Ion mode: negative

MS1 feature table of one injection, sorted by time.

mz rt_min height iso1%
160.918 16.42 1.5e1 -
1033.794 16.43 1.6e1 -
772.399 16.43 1.3e1 -
705.483 16.44 5.2e1 -
202.856 16.44 1.5e1 -
1002.248 16.44 1.4e1 -
707.479 16.45 2.1e1 -
293.177 16.46 3.0e1 -
784.430 16.46 1.9e1 -
1067.745 16.46 1.5e1 -
780.428 16.46 1.2e1 -
118.927 16.46 1.2e1 -
134.896 16.46 4.2e1 -
871.624 16.46 1.9e1 -
543.441 16.46 1.3e1 -
234.826 16.46 1.2e1 -
669.481 16.47 2.5e1 -
136.895 16.47 2.0e1 -
964.785 16.47 1.3e1 -
184.865 16.48 3.0e1 -
951.760 16.49 3.6e1 -
904.669 16.49 1.6e1 -
507.333 16.49 1.5e1 -
218.820 16.49 1.1e1 -
981.780 16.50 4.6e1 -
452.335 16.50 2.3e1 -
1146.837 16.50 1.1e1 -
466.343 16.51 2.7e1 -
698.495 16.51 2.6e1 -
1108.881 16.51 1.1e1 -
846.600 16.52 3.3e1 -
952.766 16.52 2.5e1 -
575.446 16.52 5.4e1 -
222.844 16.52 1.5e1 -
925.210 16.53 4.4e1 -
740.342 16.53 3.8e1 -
293.181 16.53 3.3e1 -
627.433 16.53 2.8e1 -
713.174 16.53 2.2e1 -
198.868 16.53 1.8e1 -
1034.762 16.53 1.6e1 -
409.272 16.53 1.6e1 -
1033.777 16.54 2.5e1 -
695.488 16.54 1.8e1 -
523.347 16.55 4.2e1 44
641.420 16.55 3.3e1 -
325.182 16.55 1.9e1 -
1167.833 16.55 1.7e1 -
485.283 16.56 4.7e1 -
806.622 16.56 4.1e1 -
1035.779 16.57 1.5e1 -
655.494 16.58 3.3e1 -
741.354 16.58 2.7e1 -
926.226 16.58 1.9e1 -
160.920 16.58 1.0e1 -
614.454 16.59 4.7e1 -
1091.818 16.59 3.3e1 -
1136.873 16.59 1.8e1 -
714.184 16.59 1.7e1 -
1048.772 16.60 2.5e1 -
982.775 16.60 1.5e1 -
897.711 16.60 1.5e1 -
1090.799 16.61 2.9e1 -
1301.909 16.61 1.0e1 -
686.505 16.62 3.1e1 -
741.329 16.62 2.4e1 -
1212.877 16.62 1.1e1 -
685.512 16.63 5.5e1 -
806.611 16.63 3.2e1 -
925.223 16.63 2.7e1 -
807.634 16.63 2.3e1 -
114.935 16.63 2.1e1 -
1223.880 16.63 1.8e1 -
698.471 16.63 1.6e1 -
1034.761 16.63 2.3e1 -
983.778 16.63 1.5e1 -
199.853 16.64 4.1e1 -
831.619 16.64 3.6e1 -
1012.802 16.64 2.4e1 -
549.460 16.64 1.5e1 -
1118.863 16.64 1.4e1 -
1167.849 16.64 1.4e1 -
102.934 16.64 1.4e1 -
1103.812 16.65 2.0e1 -
1145.842 16.65 2.0e1 -
1050.814 16.65 1.4e1 -
1187.824 16.65 1.1e1 -
1107.874 16.66 4.7e1 -
1295.919 16.66 2.1e1 -
916.678 16.66 2.1e1 -
981.785 16.67 4.9e1 -
1089.833 16.67 3.5e1 -
925.243 16.68 2.9e1 -
905.704 16.68 1.8e1 -
1309.962 16.68 1.5e1 -
613.467 16.68 4.1e1 -
1092.821 16.68 2.8e1 -
995.761 16.68 2.2e1 -
1062.773 16.68 1.3e1 -
669.502 16.69 4.8e1 -
904.672 16.69 4.4e1 -
1151.843 16.69 2.1e1 -
114.939 16.69 2.0e1 -
1132.868 16.69 1.8e1 -
1240.898 16.69 1.6e1 -
1147.863 16.70 4.2e1 -
1033.752 16.70 3.3e1 -
1226.896 16.70 2.5e1 -
1701.213 16.70 2.5e1 -
875.656 16.70 1.2e1 -
1126.828 16.70 1.1e1 -
1122.853 16.71 3.9e1 -
1101.824 16.71 3.2e1 -
1104.826 16.71 2.6e1 -
873.640 16.71 2.5e1 -
1146.861 16.71 1.7e1 -
1137.873 16.72 2.2e1 -
985.806 16.72 2.0e1 -
943.668 16.72 1.7e1 -
222.841 16.72 1.7e1 -
1131.830 16.73 2.9e1 -
897.704 16.73 2.1e1 -
1352.991 16.73 2.1e1 -
182.992 16.73 1.5e1 -
1213.893 16.73 1.4e1 -
1165.846 16.73 1.2e1 -
1136.838 16.74 3.3e1 -
293.177 16.74 3.2e1 -
1011.798 16.74 2.8e1 -
832.612 16.74 2.4e1 -
627.435 16.74 2.2e1 -
1048.787 16.74 1.9e1 -
986.788 16.74 1.8e1 -
1209.854 16.74 3.3e1 62
1050.789 16.74 2.7e1 -
917.653 16.74 2.4e1 -
1077.776 16.74 2.3e1 -
409.279 16.74 1.5e1 -
1295.920 16.75 2.7e1 -
1007.737 16.75 2.2e1 -
1087.765 16.75 9.1e0 -
423.323 16.76 4.3e1 -
1033.755 16.76 3.4e1 -
466.344 16.76 3.0e1 -
917.673 16.77 2.4e1 -
807.611 16.77 2.3e1 -
1351.994 16.77 2.0e1 -
933.679 16.77 1.8e1 -
438.336 16.77 1.2e1 -
1254.921 16.77 1.2e1 -
997.776 16.78 3.1e1 -
1157.829 16.79 2.8e1 -
627.441 16.79 2.7e1 -
915.662 16.79 5.1e1 70
1161.864 16.79 3.5e1 -
681.483 16.79 2.2e1 -
952.764 16.80 5.5e1 -
925.222 16.80 3.0e1 -
1253.888 16.80 2.1e1 -
819.623 16.80 1.4e1 -
144.926 16.81 2.9e1 -
1062.786 16.81 2.4e1 -
453.332 16.82 3.4e1 -
1142.847 16.82 2.5e1 -
699.495 16.82 2.4e1 -
1177.843 16.82 2.3e1 -
144.921 16.82 2.3e1 -
1298.929 16.82 2.1e1 -
1172.856 16.82 1.5e1 -
1069.756 16.82 1.4e1 -
293.181 16.83 3.8e1 -
1063.781 16.83 2.8e1 -
1131.871 16.83 2.6e1 -
1179.853 16.83 1.8e1 -
123.905 16.83 1.3e1 -
711.505 16.84 3.4e1 -
1224.858 16.84 2.7e1 -
924.665 16.84 2.5e1 -
114.936 16.84 2.2e1 -
823.597 16.84 1.9e1 -
1150.843 16.84 1.8e1 -
1033.771 16.85 4.8e1 75
1136.844 16.85 4.4e1 -
963.754 16.85 3.4e1 -
1701.169 16.85 3.2e1 -
1123.863 16.85 2.8e1 -
1139.816 16.85 2.5e1 -
1175.888 16.85 2.2e1 -
1130.849 16.85 3.6e1 -
759.615 16.85 2.9e1 -
1282.932 16.85 2.9e1 76
911.732 16.85 1.5e1 -
992.749 16.85 1.2e1 -
467.354 16.86 5.2e1 -
453.325 16.86 3.7e1 -
982.783 16.86 3.6e1 -
1093.827 16.86 3.1e1 -
1129.844 16.86 3.0e1 -
395.255 16.86 2.9e1 -
978.752 16.86 2.4e1 -
1001.266 16.86 1.7e1 -
485.283 16.87 4.5e1 -
929.657 16.87 3.3e1 -
1108.855 16.87 3.3e1 -
293.176 16.87 3.1e1 -
897.713 16.87 3.0e1 -
713.176 16.87 2.8e1 -
199.854 16.87 2.8e1 -
1085.811 16.87 2.7e1 70
383.189 16.87 2.5e1 -
969.800 16.87 1.7e1 -
1025.789 16.87 1.6e1 -
822.611 16.87 1.5e1 -
1217.817 16.87 1.5e1 -
698.501 16.88 5.4e1 -
1101.825 16.88 5.4e1 -
117.927 16.88 5.2e1 -
1295.900 16.88 3.9e1 -
1225.885 16.88 3.7e1 -
1700.190 16.88 2.5e1 -
1064.772 16.88 2.4e1 -
1309.946 16.88 2.3e1 89
125.932 16.88 1.8e1 -
1092.845 16.89 4.7e1 -
919.665 16.89 4.2e1 -
1162.872 16.89 4.0e1 -
923.661 16.89 3.9e1 -
997.789 16.89 3.5e1 -
1267.898 16.89 3.4e1 76
479.311 16.89 2.0e1 -
686.495 16.89 1.8e1 -
136.898 16.89 1.6e1 -
628.440 16.89 1.6e1 -
1145.844 16.90 3.8e1 64
1048.782 16.90 3.2e1 -
1065.751 16.90 3.0e1 -
953.763 16.90 2.7e1 -
1158.838 16.90 2.3e1 -
585.381 16.90 5.3e1 -
1209.885 16.90 3.5e1 -
1297.918 16.90 3.1e1 -
977.755 16.90 3.0e1 -
803.557 16.90 2.9e1 -
1702.180 16.90 2.7e1 -
693.500 16.90 2.4e1 -
482.344 16.90 2.2e1 -
1173.828 16.90 2.1e1 -
134.898 16.91 5.0e1 -
1047.764 16.91 4.3e1 -
585.391 16.91 4.1e1 -
1117.814 16.91 3.9e1 -
557.361 16.91 3.1e1 -
1093.838 16.91 2.9e1 -
926.229 16.91 2.5e1 -
714.187 16.91 1.5e1 -
1088.809 16.91 1.3e1 -
929.689 16.93 3.7e1 -
1163.863 16.93 2.9e1 -
1352.948 16.93 2.1e1 -
941.723 16.93 1.7e1 -
1199.862 16.93 1.7e1 -
801.596 16.94 3.8e1 -
1700.161 16.94 3.3e1 -
1177.832 16.94 2.3e1 -
964.774 16.94 1.9e1 -
1033.752 16.95 4.9e1 -
1197.906 16.95 4.2e1 -
1161.871 16.95 4.1e1 -
943.681 16.95 2.1e1 -
1148.864 16.96 5.5e1 -
1079.765 16.96 2.1e1 -
760.614 16.96 2.0e1 -
599.373 16.96 5.1e1 -
1268.916 16.96 2.7e1 -
293.181 16.96 2.4e1 -
910.705 16.96 2.2e1 -
1175.896 16.96 2.1e1 -
1101.810 16.97 4.2e1 -
807.612 16.97 3.3e1 -
1353.003 16.98 2.3e1 -
802.614 16.98 1.8e1 -
1080.779 16.98 1.2e1 -
1051.775 16.99 2.4e1 -
1100.813 16.99 1.7e1 -
577.448 17.00 4.2e1 -
670.515 17.00 3.3e1 -
1702.229 17.00 2.4e1 -
1283.961 17.00 2.3e1 -
968.782 17.01 4.2e1 -
1162.856 17.01 3.4e1 -
953.777 17.01 3.0e1 -
713.172 17.01 2.4e1 -
1112.803 17.01 2.2e1 -
685.494 17.02 5.8e1 -
806.623 17.02 5.1e1 -
759.600 17.02 3.9e1 -
1143.858 17.02 3.5e1 -
983.783 17.02 3.3e1 -
899.700 17.02 3.0e1 -
1177.860 17.02 2.7e1 -
1310.952 17.02 2.3e1 -
1324.942 17.02 2.0e1 -
1168.850 17.02 1.5e1 -
1281.937 17.03 5.3e1 -
1296.925 17.03 4.9e1 85
831.589 17.03 4.5e1 -
1146.870 17.03 4.1e1 -
845.605 17.03 3.9e1 -
1254.916 17.03 2.8e1 -
1233.847 17.03 2.6e1 -
136.896 17.03 2.5e1 -
395.263 17.03 2.2e1 -
125.901 17.03 1.4e1 -
453.329 17.04 4.9e1 -
929.667 17.04 4.6e1 -
1210.870 17.04 4.5e1 -
909.726 17.04 4.1e1 -
599.380 17.04 3.5e1 -
1085.789 17.04 3.4e1 -
1061.771 17.04 3.1e1 -
1151.865 17.04 2.8e1 -
1020.783 17.04 2.6e1 -
242.177 17.04 2.6e1 -
1269.926 17.04 2.4e1 -
1057.775 17.04 2.4e1 -
927.663 17.04 1.9e1 -
169.878 17.04 1.9e1 -
1161.867 17.05 5.6e1 -
997.776 17.05 5.1e1 63
1209.882 17.05 4.9e1 -
1162.885 17.05 4.6e1 -
1225.884 17.05 3.9e1 -
1146.853 17.05 3.6e1 -
1157.863 17.05 3.6e1 -
1338.993 17.05 3.5e1 83
977.748 17.05 3.5e1 -
1700.172 17.05 3.5e1 -
1353.993 17.05 3.2e1 -
671.502 17.05 3.1e1 -
1241.885 17.05 2.8e1 -
713.509 17.05 2.8e1 -
996.781 17.05 2.7e1 -
1311.967 17.05 2.4e1 -
1008.785 17.05 2.3e1 -
822.606 17.05 2.3e1 -
1083.733 17.05 2.1e1 -
1086.818 17.05 2.0e1 -
1047.777 17.06 5.8e1 -
1011.797 17.06 5.3e1 -
1149.848 17.06 4.7e1 78
832.604 17.06 4.4e1 -
1700.208 17.06 4.4e1 -
1131.854 17.06 4.2e1 97
985.795 17.06 4.2e1 -
1117.844 17.06 3.7e1 -
1130.865 17.06 3.5e1 -
1196.838 17.06 2.4e1 -
1001.246 17.06 2.3e1 74
1323.949 17.06 2.3e1 -
1116.836 17.06 2.1e1 -
886.670 17.06 2.1e1 -
1139.815 17.06 1.9e1 -
1161.850 17.06 5.7e1 -
919.660 17.06 3.5e1 -
913.709 17.06 2.7e1 -
1100.834 17.06 2.6e1 -
114.936 17.06 2.5e1 -
883.677 17.06 1.7e1 -
1141.845 17.07 4.5e1 -
136.893 17.07 3.3e1 -
829.609 17.07 3.1e1 -
1137.815 17.07 3.0e1 -
1265.892 17.07 2.2e1 -
1295.922 17.09 4.8e1 -
1036.775 17.09 2.3e1 -
1701.200 17.10 3.8e1 -
1282.935 17.10 3.5e1 -
1339.007 17.10 3.3e1 -
1037.755 17.10 2.6e1 -
199.852 17.11 4.7e1 -
1130.836 17.11 3.3e1 -
1255.909 17.11 2.9e1 -
1212.895 17.11 2.8e1 -
1159.869 17.11 2.3e1 -
1221.837 17.11 1.3e1 -
1145.883 17.12 3.8e1 -
1104.811 17.12 3.6e1 -
1013.813 17.12 3.5e1 -
911.711 17.12 2.8e1 -
1233.796 17.12 2.5e1 -
1187.870 17.12 1.6e1 -
1118.830 17.12 3.2e1 -
1176.898 17.12 2.4e1 -
1113.836 17.12 1.8e1 -
123.905 17.12 1.4e1 -
125.930 17.13 2.0e1 -
996.754 17.13 1.8e1 -
871.665 17.13 1.7e1 -
847.605 17.13 1.6e1 -
1285.907 17.13 1.4e1 -
